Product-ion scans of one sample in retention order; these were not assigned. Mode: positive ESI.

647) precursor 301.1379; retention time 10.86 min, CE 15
251.1167 80
254.1004 70
285.1493 100

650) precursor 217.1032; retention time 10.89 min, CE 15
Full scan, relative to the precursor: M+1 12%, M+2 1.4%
106.0636 29
136.0854 32
161.1059 22
192.1110 28
217.1032 100

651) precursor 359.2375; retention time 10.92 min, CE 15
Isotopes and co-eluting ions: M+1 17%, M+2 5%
249.2381 7
255.1583 6
273.1015 7
300.1886 3
326.9574 8
332.1109 6
359.2379 100

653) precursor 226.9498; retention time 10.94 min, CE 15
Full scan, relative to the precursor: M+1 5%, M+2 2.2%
107.1027 30
113.1173 32
119.0609 57
122.1120 49
127.1659 100
132.9763 38
134.0988 32
140.0600 62
143.0849 44
146.1787 32
148.0872 34
149.0809 38
158.9139 34
160.9787 43
163.9941 32
165.9639 34
170.0832 40
173.8924 32
184.1787 30
189.1119 64
189.8000 38
212.7869 43
213.1115 38

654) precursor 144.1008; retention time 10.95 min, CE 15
103.9539 94
105.9512 71
144.1000 100

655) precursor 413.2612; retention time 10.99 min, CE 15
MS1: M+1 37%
218.9904 20
225.1129 30
245.0943 18
348.1054 18
368.3000 50
371.1148 29
381.2156 28
398.9031 32
413.2643 100

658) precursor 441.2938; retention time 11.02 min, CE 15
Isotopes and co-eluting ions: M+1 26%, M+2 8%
179.0948 30
247.0536 20
248.1628 28
263.9864 42
266.9991 31
269.8134 48
271.1451 23
291.0406 32
304.3585 46
309.2047 21
309.2395 45
315.1178 52
315.1553 100
315.1916 32
322.1815 21
327.6695 31
330.4088 27
333.7951 24
335.2982 82
339.7056 31
363.1642 86
368.0560 39
369.9908 27
371.0008 30
372.9251 41
394.8422 30
396.0649 21
430.9639 39
431.2017 24
439.6731 54
441.2933 55

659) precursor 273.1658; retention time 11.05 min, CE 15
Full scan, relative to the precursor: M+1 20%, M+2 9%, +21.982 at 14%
106.0616 23
191.1177 34
202.7976 23
204.1726 50
214.1035 25
232.1291 31
265.8682 28
273.1686 100

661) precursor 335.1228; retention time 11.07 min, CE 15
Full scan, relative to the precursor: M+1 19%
118.8737 39
119.0619 78
122.0710 75
128.1668 68
131.1464 41
132.8237 41
135.8516 39
136.9931 34
169.1238 43
172.0898 39
188.0733 61
192.8171 37
197.0548 36
213.2234 46
221.8034 36
222.0179 41
222.1916 64
225.7898 45
239.1229 43
244.1355 39
245.1297 45
245.2004 50
265.8005 55
267.7066 39
268.1341 36
270.9004 62
281.9839 100
283.8596 79
302.7706 39
305.8321 68
310.0469 54
314.3836 45
328.2708 39
328.2859 36
330.8619 48
333.1913 66

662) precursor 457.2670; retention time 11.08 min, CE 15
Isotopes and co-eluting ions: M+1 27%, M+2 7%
110.0003 63
128.9494 39
136.0940 65
172.1378 45
181.8313 80
184.8854 84
193.8488 29
217.2538 34
222.0574 33
248.1111 37
269.0493 31
287.1448 31
293.0130 100
300.2507 53
306.6926 41
317.0709 96
324.1244 33
328.9802 37
363.2675 55
364.3129 33
374.3326 43
402.4378 63
405.1510 35
409.4727 51
409.8329 94
418.8993 37
422.8046 31
425.2839 47
427.4359 41
429.1443 49
440.7556 78
440.9703 47

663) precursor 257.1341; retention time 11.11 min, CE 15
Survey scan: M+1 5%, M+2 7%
147.0786 51
160.1049 100
161.1063 68
174.1025 61
184.0958 45
215.0982 87
217.1174 87

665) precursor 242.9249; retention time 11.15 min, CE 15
110.0690 54
163.1113 100
170.0372 63
177.2280 44
202.2435 54
204.1188 56
205.1454 46
228.1088 37

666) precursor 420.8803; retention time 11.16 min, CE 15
128.9550 60
148.9322 57
218.9160 71
219.0549 63
227.0239 100
247.0304 89
286.1027 51
341.2578 66
344.7754 66

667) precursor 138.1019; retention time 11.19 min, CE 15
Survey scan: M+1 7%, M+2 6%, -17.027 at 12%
138.0967 100

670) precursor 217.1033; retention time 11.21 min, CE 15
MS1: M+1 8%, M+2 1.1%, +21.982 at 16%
111.0810 40
115.0553 45
131.0600 36
139.0061 26
144.0770 96
145.0788 41
146.0819 36
149.0810 81
149.1040 36
161.0995 30
162.0844 60
177.1087 87
177.1392 26
197.1697 41
201.1105 40
211.2016 37
217.0998 94
217.1054 100

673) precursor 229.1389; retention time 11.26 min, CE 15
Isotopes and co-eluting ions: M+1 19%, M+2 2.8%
107.0598 29
107.9708 29
108.0655 42
117.0387 31
122.9741 42
130.0626 44
131.0866 38
132.0788 65
132.1004 52
142.1155 67
153.0404 35
161.1249 44
162.8583 67
165.0612 38
167.8839 54
171.0334 50
171.8096 100
174.1025 50
183.9682 38
185.8365 31
186.0887 67
187.0526 98
188.1193 33
189.1143 60
189.1366 88
201.8007 29
207.8640 75
209.8677 62
212.1038 46
220.0451 35
220.9611 44
223.8641 31

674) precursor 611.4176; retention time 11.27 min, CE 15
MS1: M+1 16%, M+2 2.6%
177.1203 7
182.9798 16
184.9805 5
198.7957 8
202.9402 5
214.0267 10
216.8319 7
231.8553 6
276.9128 5
279.2851 5
322.7663 8
335.1212 7
335.3974 6
341.1211 6
355.1888 6
371.0977 6
393.2396 6
394.3588 6
396.3439 5
401.9814 6
402.9793 7
418.2373 6
427.2766 8
466.7112 8
474.1162 5
493.6029 6
510.8343 8
515.7353 5
527.6525 5
528.0495 8
531.6641 6
579.2881 7
606.5057 5
606.9469 14
611.4092 65
611.4241 100

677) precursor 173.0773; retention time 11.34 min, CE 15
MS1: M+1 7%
105.0309 48
114.8502 36
118.0019 30
118.1143 93
128.9525 33
131.0988 50
143.8931 33
144.0826 33
145.0847 41
146.8560 41
157.0630 41
159.1027 57
161.1037 37
163.1272 67
168.0454 52
173.0773 100

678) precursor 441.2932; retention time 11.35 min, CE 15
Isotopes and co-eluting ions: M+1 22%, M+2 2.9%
191.0881 12
204.9790 31
206.2319 15
213.0125 17
238.0223 12
252.9123 24
264.1959 15
268.1237 18
316.8958 18
328.1521 20
340.3907 16
344.9586 23
348.4048 13
355.9640 12
372.2353 20
381.0757 20
394.8234 23
407.0573 12
415.0345 22
422.1853 16
423.3484 21
427.3119 14
441.2886 100

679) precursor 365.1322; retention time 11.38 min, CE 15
144.9605 47
184.8878 26
213.1227 34
223.1300 28
252.0130 43
256.1375 48
290.0253 28
327.1528 69
361.0302 66
365.1319 100

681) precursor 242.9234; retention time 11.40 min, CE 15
103.9261 34
108.0717 43
113.0710 32
123.0803 40
125.9850 85
126.9337 45
130.0660 38
147.1071 32
157.8744 49
165.1399 40
167.8309 81
169.0101 57
170.7886 45
174.1472 30
181.1365 55
182.9381 55
184.0854 34
192.7744 45
194.8671 83
196.2366 40
199.7692 30
203.8410 32
206.2349 45
214.8871 49
215.9543 64
216.8910 32
222.0848 98
223.1762 40
225.8414 45
227.9186 64
231.0975 100
231.8253 55
234.1037 51

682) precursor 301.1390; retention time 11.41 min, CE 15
124.0821 100
148.1113 68
157.1849 74
209.1405 71
223.1790 85
280.9324 85
283.9181 68

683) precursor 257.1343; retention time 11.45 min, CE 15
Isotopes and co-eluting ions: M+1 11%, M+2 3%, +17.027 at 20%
160.1130 31
162.1233 53
174.1237 35
176.0816 35
184.0928 67
194.1120 29
214.1038 100

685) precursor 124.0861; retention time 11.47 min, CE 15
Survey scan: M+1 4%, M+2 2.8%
107.0608 40
115.0711 25
124.0849 100

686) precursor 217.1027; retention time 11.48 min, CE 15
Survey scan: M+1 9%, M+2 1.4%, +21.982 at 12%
106.0640 100
121.0764 40
131.0875 85
135.0913 40
138.9862 51
146.0957 53
148.0836 32
158.0979 36
161.0416 45
162.1233 60
174.8664 36
176.9952 40
182.9717 40
189.1128 43
201.1918 68

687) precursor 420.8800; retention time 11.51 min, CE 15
184.8902 43
191.1786 63
226.9499 66
228.1705 43
346.1868 43
369.2344 66
393.2398 49
397.3328 100
398.7805 86

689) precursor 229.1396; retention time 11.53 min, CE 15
104.0480 98
107.8924 32
112.8870 41
115.0083 32
117.0411 32
117.0573 41
125.8436 30
132.0793 77
132.9925 64
140.9151 34
148.0886 29
150.8629 36
156.0649 48
158.0964 59
158.8831 30
167.8663 100
169.2015 34
174.1010 25
174.1255 36
175.2029 39
178.8782 34
185.1048 62
186.8429 45
189.8137 29
190.0893 59
191.1628 64
191.9982 27
203.0768 34
215.8961 38
216.1114 38
224.1614 70
226.8487 27

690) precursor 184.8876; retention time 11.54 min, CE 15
104.9815 100
108.8628 54
108.8982 97
114.0996 58
128.0639 54
143.0601 70
144.0880 66
147.0940 93
148.0288 93
156.0806 93
170.0320 58
178.2291 66

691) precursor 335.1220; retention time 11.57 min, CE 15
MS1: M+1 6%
146.0861 100
151.8574 89
235.0994 95
236.0603 84

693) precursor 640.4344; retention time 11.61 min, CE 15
118.9682 3
158.9613 5
184.8840 6
255.2295 4
259.9642 5
267.8640 4
328.9777 3
352.7991 3
390.8512 3
438.9044 3
438.9978 8
472.1463 4
480.7292 6
482.5789 7
493.5425 3
501.3737 7
640.4346 100

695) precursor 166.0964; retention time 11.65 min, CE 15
108.0447 64
124.0890 100
125.0569 33
127.0531 36
152.0616 38
153.0699 51

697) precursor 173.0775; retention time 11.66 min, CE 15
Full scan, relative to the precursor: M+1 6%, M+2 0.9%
110.9906 30
111.1091 37
134.0964 69
136.1374 31
137.9273 31
142.0630 31
144.9271 31
145.0878 100
146.0909 51
150.8421 31
155.8731 47
156.1141 31
159.0882 39
168.9061 82
169.9945 39

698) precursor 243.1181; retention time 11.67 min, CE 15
107.0613 41
108.0677 100
109.0750 57
124.0885 30
128.0582 41
128.0640 75
135.0662 23
148.0847 39
149.0784 31
153.0982 52
160.0845 46
175.1003 26
175.1336 44
226.1207 39
230.0907 36
230.1931 34

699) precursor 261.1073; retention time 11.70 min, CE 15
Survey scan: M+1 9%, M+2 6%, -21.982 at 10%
106.0646 54
134.0569 54
145.0335 57
146.0980 100
147.0917 74
156.0835 94
161.0926 43
219.7619 77
241.1149 43
252.2031 49
258.1915 63

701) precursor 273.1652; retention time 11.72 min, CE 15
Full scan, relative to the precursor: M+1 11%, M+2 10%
116.1290 36
138.0977 24
145.8891 24
146.0920 28
151.8656 21
155.9116 33
171.9290 22
181.0880 25
186.2092 21
192.0137 20
198.9465 50
202.1571 28
217.8026 33
219.8878 57
220.1075 29
221.1011 33
221.8641 56
223.9511 32
225.9520 70
231.2773 53
231.8223 33
236.2353 25
242.8407 21
254.8118 22
255.9908 38
257.1284 54
258.1285 32
263.7965 29
267.7316 29
268.1750 39
269.2724 31
273.1647 100

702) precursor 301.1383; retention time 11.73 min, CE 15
146.0976 100
160.8507 66
226.8673 57
260.0894 40
283.9110 86

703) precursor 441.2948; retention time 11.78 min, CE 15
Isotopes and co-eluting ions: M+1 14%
311.1802 52
343.1687 28
441.2994 100

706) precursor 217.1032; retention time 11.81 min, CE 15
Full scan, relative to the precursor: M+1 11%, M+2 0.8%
116.0461 88
161.0925 64
177.0448 56
178.0991 100
185.0039 76
189.1133 60
191.1618 68
196.0153 56

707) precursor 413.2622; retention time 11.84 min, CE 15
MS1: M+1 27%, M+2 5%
235.9804 90
269.1996 60
301.1429 100
357.1470 38
358.0396 42
381.7649 50
384.8463 47

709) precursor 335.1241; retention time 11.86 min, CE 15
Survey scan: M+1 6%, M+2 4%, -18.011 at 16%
108.8709 54
110.0668 63
110.8730 39
121.0747 96
124.1269 33
167.1145 32
173.1903 39
175.9240 46
180.0960 51
180.9543 39
193.0220 39
194.8800 40
196.2077 32
200.8595 32
214.1175 40
217.8243 33
219.2381 91
228.7667 33
244.8363 100
253.1206 63
266.3362 75
269.2322 40
270.0835 35
275.9578 51
279.2028 54
283.9235 32
284.7883 68
286.7760 54
293.0458 40
293.7438 32
294.2559 51
299.8029 46
305.8167 49
319.2032 39
326.7363 37
330.3340 60

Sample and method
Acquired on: Waters SYNAPT G2-S
